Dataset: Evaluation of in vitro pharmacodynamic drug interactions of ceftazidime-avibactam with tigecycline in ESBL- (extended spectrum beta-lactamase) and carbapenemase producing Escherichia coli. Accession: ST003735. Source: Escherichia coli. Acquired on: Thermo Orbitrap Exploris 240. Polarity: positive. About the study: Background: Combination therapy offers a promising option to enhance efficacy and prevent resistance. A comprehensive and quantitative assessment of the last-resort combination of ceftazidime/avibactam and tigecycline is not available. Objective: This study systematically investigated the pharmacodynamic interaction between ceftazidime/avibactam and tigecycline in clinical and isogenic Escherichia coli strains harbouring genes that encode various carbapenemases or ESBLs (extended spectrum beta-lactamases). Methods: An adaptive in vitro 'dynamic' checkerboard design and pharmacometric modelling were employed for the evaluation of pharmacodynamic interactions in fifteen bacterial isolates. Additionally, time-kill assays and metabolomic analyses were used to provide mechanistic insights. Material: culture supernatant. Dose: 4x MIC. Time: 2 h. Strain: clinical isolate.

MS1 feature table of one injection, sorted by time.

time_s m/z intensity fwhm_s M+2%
46 633.3258 7.1e5 8 -
46 350.2299 6.4e5 5 -
46 263.2367 6.2e5 6 -
47 294.2425 5.3e6 6 -
47 298.2738 4.3e6 6 -
47 310.2375 2.5e6 6 -
47 316.2843 2.2e6 6 -
47 314.2687 2.1e6 6 -
47 313.2483 2.1e6 6 -
47 252.2321 1.6e6 6 -
47 279.2316 8.7e5 7 -
48 299.2327 3.1e6 5 -
48 333.2170 2.1e6 5 -
48 347.2327 2.0e6 5 -
48 278.2476 1.7e6 5 -
48 344.2427 1.7e6 6 -
48 298.3466 1.4e6 5 -
48 270.2426 1.3e6 6 -
48 328.2480 1.2e6 5 -
48 308.2219 1.0e6 6 -
48 380.2542 9.0e5 4 -
48 309.2265 6.6e5 4 -
48 295.2265 5.5e5 6 -
48 418.2699 5.3e5 4 -
49 467.3226 2.4e6 4 -
49 332.2794 2.2e6 3 -
49 327.1912 2.0e6 5 -
49 330.2637 1.9e6 4 -
49 200.1644 1.2e6 5 -
49 341.2069 1.2e6 4 -
49 226.1800 1.2e6 6 -
49 172.1331 9.4e5 6 -
49 285.2171 8.2e5 4 -
49 186.1487 7.3e5 5 -
49 277.2160 6.7e5 6 -
49 326.2323 6.3e5 5 -
49 315.1911 6.0e5 6 -
49 301.1755 5.6e5 6 -
50 356.2542 4.6e6 3 -
50 305.1858 3.9e6 4 -
50 354.2385 3.8e6 4 -
50 368.2543 3.8e6 4 -
50 158.1174 3.1e6 5 -
50 312.1745 2.9e6 4 -
50 297.2171 2.6e6 3 -
50 261.1596 2.4e6 3 -
50 301.2119 2.1e6 3 -
50 315.2276 2.1e6 4 -
50 358.3676 1.8e6 3 -
50 331.2011 1.6e6 4 -
50 181.1334 1.4e6 5 -
50 402.2383 1.2e6 6 -
50 365.1860 9.6e5 6 -
50 352.2230 8.3e5 3 -
50 420.2494 8.0e5 4 -
50 414.2599 7.4e5 5 -
50 167.1177 6.5e5 9 -
51 539.3183 6.7e6 3 -
51 471.2446 6.3e6 3 -
51 470.2969 6.2e6 4 -
51 213.1596 4.7e6 4 -
51 489.3068 4.3e6 4 -
51 610.3551 3.7e6 3 -
51 392.2541 3.7e6 5 -
51 399.2601 3.3e6 4 -
51 685.4496 3.1e6 3 -
51 683.4328 3.0e6 4 -
51 556.3335 3.0e6 3 -
51 452.2500 2.8e6 3 -
51 473.2966 2.7e6 3 -
51 683.3963 2.6e6 3 -
51 358.2698 2.6e6 4 -
51 482.2969 2.4e6 4 -
51 445.3018 2.4e6 3 -
51 558.3280 2.3e6 3 -
51 505.3019 2.0e6 3 -
51 461.2427 1.9e6 4 -
51 657.3967 1.8e6 4 -
51 473.2755 1.7e6 4 -
51 457.2653 1.7e6 5 -
51 697.4116 1.6e6 3 -
51 288.2895 1.6e6 3 -
51 552.3748 1.4e6 3 -
51 607.3810 1.4e6 3 -
51 574.3441 1.4e6 3 -
51 699.4650 1.3e6 3 -
51 782.5026 1.2e6 3 -
51 324.1916 1.2e6 11 -
51 344.2177 1.1e6 8 -
51 390.2020 1.0e6 10 -
51 291.1701 9.4e5 12 -
51 468.2451 9.2e5 3 -
51 443.3229 9.0e5 3 -
51 455.3228 8.8e5 3 -
51 402.2224 8.7e5 6 -
51 525.2698 8.3e5 4 -
51 228.4169 8.0e5 6 -
51 697.4484 7.7e5 4 -
51 570.3494 7.4e5 5 -
51 425.2757 7.3e5 6 -
51 358.2334 7.2e5 4 -
51 584.3066 7.1e5 6 -
51 381.2144 6.9e5 7 -
51 553.2976 6.7e5 5 -
51 344.2086 6.6e5 10 -
52 257.1858 3.3e6 13 -
52 471.2810 2.4e6 6 -
52 459.2598 2.3e6 18 -
52 423.2599 1.3e6 13 -
52 553.8008 1.3e6 6 -
52 498.3029 1.3e6 5 -
52 489.2372 1.3e6 8 -
52 442.2657 1.1e6 4 -
52 429.2704 1.1e6 8 -
52 511.2871 1.1e6 5 -
52 582.3248 9.2e5 4 -
52 612.3344 8.7e5 4 -
52 417.2165 8.0e5 6 -
52 553.3332 8.3e5 6 -
53 303.2137 1.1e6 7 -
53 376.2551 9.7e5 7 -
54 571.4173 6.4e5 6 -
54 179.1541 6.0e5 11 -
54 243.1702 5.3e5 17 -
55 343.2054 5.4e6 11 -
55 415.2548 3.7e6 13 -
55 191.1541 2.9e6 12 -
55 374.2283 2.0e6 17 -
55 193.1698 1.3e6 10 -
55 440.2500 1.0e6 10 -
55 364.1839 9.9e5 7 -
55 261.1268 7.7e5 12 -
55 243.1490 7.4e5 10 -
55 519.2535 6.2e5 6 -
55 165.1384 5.8e5 10 -
56 132.1017 6.7e6 29 -
56 227.1389 3.3e6 15 -
56 463.2887 2.9e6 8 -
56 497.2714 2.8e6 8 -
56 411.2600 2.1e6 15 -
56 270.1923 1.7e6 11 -
56 261.1230 1.7e6 19 -
56 479.2624 1.5e6 9 -
56 527.2822 8.9e5 10 -
56 328.1865 8.8e5 7 -
56 225.1232 8.0e5 19 -
56 378.2133 7.3e5 21 -
56 433.2418 6.8e5 7 -
56 397.2442 6.6e5 14 -
57 255.1701 2.8e6 6 -
57 374.1742 2.2e6 11 -
57 479.2971 2.1e6 14 -
57 371.2286 1.3e6 17 -
57 321.1806 1.1e6 7 -
57 657.4170 5.6e5 10 -
58 376.1862 3.0e6 8 -
58 485.2601 2.9e6 4 -
58 584.3281 1.9e6 4 -
58 259.1649 1.6e6 7 -
58 213.1232 1.3e6 19 -
58 340.1864 1.3e6 7 -
58 360.1584 1.1e6 6 -
58 360.1920 9.9e5 20 -
58 380.1579 6.5e5 8 -
58 244.1371 6.0e5 7 -
58 570.3241 5.4e5 9 -
59 366.2359 5.8e6 11 -
59 471.2445 2.4e6 6 -
59 412.2228 1.1e6 6 -
59 151.1228 1.0e6 15 -
59 183.1490 9.2e5 9 -
59 449.2731 8.9e5 8 -
59 211.1076 7.3e5 23 -
59 345.2511 7.3e5 5 -
59 443.2497 7.1e5 14 -
59 770.5382 7.0e5 6 -
59 189.1020 7.0e5 6 -
59 675.4639 6.3e5 8 -
59 183.1126 6.3e5 16 -
59 406.1969 6.1e5 6 -
59 343.2355 5.7e5 7 -
59 600.3960 5.4e5 11 -
59 178.0683 5.3e5 11 -
60 683.4691 3.9e6 5 -
60 382.2099 3.4e6 10 -
60 586.3803 3.2e6 9 -
60 199.1803 2.7e6 6 -
60 181.0970 2.6e6 28 82
60 376.2227 2.4e6 6 -
60 709.4826 2.2e6 6 -
60 364.2203 1.5e6 12 -
60 754.5059 1.5e6 6 -
60 707.4668 1.4e6 6 -
60 441.2973 1.3e6 6 -
60 505.3018 1.3e6 6 -
60 185.1647 1.2e6 14 -
60 316.1288 1.2e6 7 -
60 780.5213 1.2e6 5 -
60 428.2946 1.2e6 6 -
60 380.1942 1.1e6 11 -
60 247.1110 1.0e6 14 -
60 295.1107 8.0e5 6 -
60 172.0967 7.1e5 38 -
60 620.3643 7.0e5 11 -
60 169.0970 6.7e5 24 -
60 300.1550 6.6e5 10 -
60 414.2346 6.3e5 17 -
60 719.4690 5.6e5 5 -
60 725.4558 5.3e5 6 -
61 669.4535 6.9e6 5 -
61 588.4322 5.4e6 5 -
61 510.3281 4.0e6 7 -
61 199.1076 3.8e6 24 -
61 242.1862 3.8e6 19 -
61 655.4380 3.7e6 6 -
61 657.4540 3.6e6 9 -
61 659.4697 3.3e6 14 8
61 289.1542 2.8e6 6 -
61 330.2384 2.6e6 7 -
61 461.2731 2.0e6 13 -
61 489.2737 1.8e6 22 -
61 572.4011 1.5e6 15 -
61 532.3100 1.4e6 8 -
61 693.4515 1.3e6 7 -
61 477.2467 1.1e6 11 -
61 492.2896 1.1e6 7 -
61 766.5059 1.1e6 6 -
61 588.3419 9.2e5 6 -
61 515.3265 8.4e5 6 -
61 327.2105 7.3e5 19 -
61 740.4906 7.0e5 6 -
61 169.1334 6.5e5 6 -
61 679.4363 6.1e5 9 -
61 622.4165 6.0e5 8 -
61 586.4161 6.0e5 4 -
61 378.2383 5.9e5 6 -
62 643.4381 4.3e6 6 -
62 360.2126 2.8e6 14 -
62 394.2334 2.5e6 8 -
62 560.4011 2.3e6 9 -
62 350.2047 2.1e6 10 -
62 318.2021 1.5e6 14 -
62 366.1787 1.1e6 12 -
62 246.1826 8.6e5 12 -
62 201.1232 8.5e5 18 -
62 337.2231 8.4e5 15 -
62 548.2835 7.5e5 9 -
62 408.2490 7.4e5 7 -
62 179.1177 6.6e5 6 -
62 536.3050 6.1e5 8 -
62 302.2072 5.9e5 17 -
63 314.2072 3.8e6 18 -
63 199.1439 2.5e6 13 -
63 631.4381 1.1e6 7 -
63 681.4516 1.1e6 13 -
63 171.1490 9.1e5 20 -
63 263.1424 8.5e5 13 -
63 653.4212 6.5e5 8 -
63 665.4204 6.5e5 7 -
64 332.2177 4.2e6 18 -
64 326.2072 3.9e6 20 -
64 338.2047 2.5e6 13 -
64 336.1916 1.5e6 19 -
64 354.1787 1.4e6 14 -
64 120.0806 1.2e6 14 -
64 74.0599 8.3e5 219 -
64 641.4226 6.6e5 10 -
64 243.1894 5.8e5 12 -
65 72.0806 2.5e6 41 -
65 90.0548 2.3e6 30 -
65 232.1735 2.0e6 17 -
66 544.3699 7.4e5 13 -
70 155.0814 1.6e6 21 -
72 132.1017 6.1e6 17 -
73 90.0548 2.4e6 7 -
75 154.0861 2.8e6 11 -
79 594.3973 6.4e5 26 -
83 299.2326 6.3e5 5 -
84 304.2996 3.2e6 30 -
85 354.2385 1.1e6 5 -
85 347.2326 6.7e5 6 -
85 333.2165 5.5e5 6 -
86 315.2276 1.1e6 6 -
87 340.2229 5.8e6 5 -
87 154.0861 5.5e6 11 -
87 370.2698 3.6e6 6 -
87 252.1475 8.4e5 21 -
87 362.2048 5.7e5 5 -
87 341.2069 5.4e5 5 -
88 332.3309 6.7e6 30 -
88 297.2170 2.1e6 5 -
88 147.1127 9.2e5 100 -
88 283.2013 8.4e5 5 -
88 380.2543 6.5e5 5 -
89 301.2120 3.3e6 6 -
89 327.1912 1.1e6 6 -
89 400.2805 6.7e5 5 -
89 154.0861 5.8e6 5 -
89 398.2282 6.2e5 5 -
90 356.2541 3.9e6 4 -
90 195.1127 2.4e6 4 -
90 282.1810 2.1e6 5 -
90 365.1857 1.5e6 5 -
90 344.2438 7.1e5 5 -
90 313.1545 5.3e5 7 -
91 368.2541 4.9e6 5 -
91 144.1018 4.4e6 5 -
91 287.1963 3.8e6 6 -
91 325.1755 2.2e6 4 -
91 467.3225 1.7e6 5 -
91 333.3342 1.6e6 32 -
91 112.1119 9.2e5 5 -
91 386.2647 8.2e5 5 -
91 239.1488 5.7e5 6 -
92 331.2013 4.6e6 5 -
92 268.1654 1.1e6 4 -
92 339.1703 7.2e5 5 -
93 192.1018 5.4e6 3 -
93 261.1232 5.2e6 4 -
93 213.1233 5.1e6 4 -
93 191.1541 4.0e6 4 -
93 243.1702 3.5e6 4 -
93 323.1422 2.3e6 3 -
93 202.0861 2.0e6 3 -
93 453.3068 2.0e6 5 -
93 363.2276 2.0e6 5 -
93 311.1600 1.9e6 4 -
93 359.1598 1.3e6 3 -
93 294.1809 1.3e6 4 -
93 181.1334 1.1e6 5 -
93 372.2490 1.0e6 4 -
93 397.2120 1.0e6 4 -
93 402.2386 9.6e5 5 -
93 349.2119 9.2e5 6 -
93 167.0813 7.7e5 5 -
93 384.2491 7.6e5 4 -
93 335.1962 7.2e5 6 -
93 195.1226 7.2e5 9 -
93 179.1541 6.8e5 4 -
93 277.1544 6.0e5 5 -
93 428.2752 5.8e5 3 -
93 362.2072 5.5e5 5 -
94 178.0684 6.8e6 3 -
94 275.1423 6.2e6 4 -
94 177.1385 2.2e6 4 -
94 273.1807 1.9e6 10 -
94 163.1228 1.4e6 10 -
94 370.2334 1.4e6 6 -
94 187.1228 1.3e6 3 -
94 288.2895 9.6e5 4 -
94 319.1687 7.4e5 6 -
94 251.1752 7.2e5 3 -
94 338.2063 6.8e5 5 -
94 392.2158 6.5e5 4 -
94 148.1120 5.4e5 4 -
95 151.1228 6.3e6 5 -
96 373.1967 1.1e6 6 -
96 171.1127 9.0e5 6 -
96 86.0599 7.6e5 5 -
97 243.1491 2.1e6 6 -
98 603.3592 2.3e6 5 -
98 170.1174 1.8e6 6 -
98 381.1630 1.7e6 5 -
98 280.1654 1.7e6 6 -
98 397.1369 1.3e6 5 -
98 341.1705 1.0e6 5 -
98 686.3962 6.2e5 5 -
99 257.1494 5.2e6 6 -
99 271.1651 4.0e6 6 -
99 243.1702 2.8e6 4 -
99 515.3433 1.7e6 3 -
99 359.2175 1.4e6 4 -
99 239.1389 1.1e6 12 -
99 501.2915 9.9e5 6 -
99 598.3804 5.8e5 3 -
99 603.3951 5.4e5 4 -
100 416.2389 3.4e6 5 -
100 329.2068 2.9e6 5 -
100 358.2335 2.1e6 5 -
100 363.1913 1.5e6 5 -
100 279.1321 1.1e6 6 -
100 169.0970 9.7e5 7 -
100 589.3795 8.8e5 6 -
100 228.1229 7.7e5 4 -
101 291.1337 6.3e6 3 -
101 344.2179 5.5e6 4 -
101 552.3387 4.9e6 4 -
101 315.1912 4.2e6 5 -
101 343.1863 3.6e6 3 -
101 598.3442 3.1e6 3 -
101 298.1184 2.9e6 5 -
101 402.2233 2.7e6 4 -
101 158.1174 2.7e6 4 -
101 293.1491 2.4e6 5 -
101 326.1709 2.3e6 4 -
101 414.2597 2.3e6 3 -
101 301.1755 2.3e6 3 -
101 349.1757 2.2e6 4 -
101 345.2019 2.2e6 4 -
101 312.1916 2.1e6 4 -
